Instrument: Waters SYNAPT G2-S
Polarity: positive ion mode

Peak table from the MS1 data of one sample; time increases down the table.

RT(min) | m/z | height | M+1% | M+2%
7.39 | 441.146 | 2.5e3 | 18 | -
7.39 | 463.127 | 7.4e2 | - | -
7.39 | 652.412 | 6.1e2 | - | -
7.41 | 343.168 | 5.8e2 | - | -
7.41 | 261.127 | 4.9e2 | - | -
7.48 | 455.227 | 7.2e2 | - | -
7.50 | 696.435 | 4.6e2 | - | -
7.56 | 1001.153 | 5.0e2 | 96 | -
7.56 | 261.125 | 4.1e2 | - | -
7.59 | 280.097 | 8.3e2 | - | -
7.59 | 1000.483 | 5.8e2 | 82 | -
7.59 | 183.113 | 3.8e2 | - | -
7.65 | 150.113 | 3.7e2 | - | -
7.67 | 423.135 | 4.8e2 | - | -
7.68 | 341.093 | 6.1e2 | - | -
7.68 | 445.118 | 5.0e2 | - | -
7.76 | 415.213 | 3.6e2 | - | -
7.76 | 226.181 | 1.1e3 | - | -
7.76 | 266.173 | 9.6e2 | - | -
7.83 | 182.191 | 8.5e3 | 14 | -
7.88 | 1079.115 | 3.8e2 | - | -
7.88 | 252.198 | 3.7e2 | - | -
7.90 | 210.186 | 9.6e2 | - | -
7.90 | 269.222 | 5.6e2 | - | -
7.93 | 380.120 | 3.7e2 | - | -
8.03 | 111.093 | 3.7e2 | - | -
8.06 | 184.170 | 9.6e2 | - | -
8.08 | 309.215 | 7.6e2 | - | -
8.11 | 759.232 | 4.3e2 | - | -
8.13 | 140.003 | 5.4e2 | - | -
8.13 | 136.062 | 4.9e2 | - | -
8.20 | 379.256 | 3.9e2 | - | -
8.21 | 413.197 | 5.0e2 | - | -
8.22 | 991.491 | 4.9e2 | - | -
8.25 | 994.482 | 4.1e2 | - | -
8.25 | 759.227 | 4.0e2 | - | -
8.28 | 625.319 | 1.5e3 | - | -
8.33 | 383.161 | 9.3e2 | - | -
8.34 | 367.210 | 1.1e3 | - | -
8.40 | 184.171 | 5.7e2 | - | -
